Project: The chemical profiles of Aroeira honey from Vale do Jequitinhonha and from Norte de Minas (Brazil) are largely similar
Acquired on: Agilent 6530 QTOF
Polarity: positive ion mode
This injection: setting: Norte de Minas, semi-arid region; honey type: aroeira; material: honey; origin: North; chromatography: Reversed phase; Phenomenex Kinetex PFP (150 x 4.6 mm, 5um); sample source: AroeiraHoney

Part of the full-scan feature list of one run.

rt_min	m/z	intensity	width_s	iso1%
11.99	114.090	1.3e3	9	-
11.99	361.091	1.2e3	4	-
11.99	446.795	1.1e3	11	-
11.99	303.145	1.1e3	2	-
11.99	458.222	9.9e2	3	-
11.99	399.157	9.8e2	10	-
12.00	121.062	3.4e3	4	-
12.00	149.057	2.9e3	5	-
12.00	397.135	1.8e3	6	-
12.00	251.161	1.6e3	3	-
12.00	111.089	1.5e3	4	-
12.00	163.071	1.5e3	9	-
12.00	148.035	1.4e3	5	-
12.00	441.800	1.2e3	6	-
12.00	107.047	1.1e3	9	-
12.01	313.124	3.3e3	6	-
12.01	450.241	2.6e3	3	50
12.01	299.114	2.1e3	6	-
12.01	200.103	2.1e3	4	-
12.01	369.059	1.9e3	24	-
12.01	367.126	1.7e3	4	-
12.01	191.104	1.0e3	4	-
12.01	341.266	1.0e3	9	-
12.02	232.130	2.9e3	7	-
12.02	170.152	1.6e3	3	-
12.02	477.821	1.3e3	55	-
12.02	273.133	1.2e3	9	-
12.02	335.180	1.1e3	5	-
12.03	367.063	4.1e3	27	-
12.03	353.239	2.5e3	4	-
12.03	159.080	2.0e3	25	-
12.03	203.079	1.8e3	5	-
12.03	287.142	1.6e3	7	-
12.03	158.187	1.5e3	3	-
12.03	153.128	1.3e3	5	-
12.03	263.124	1.2e3	6	-
12.03	123.116	1.2e3	6	-
12.03	239.126	1.1e3	4	-
12.03	320.085	1.0e3	4	-
12.03	268.062	2.2e3	14	-
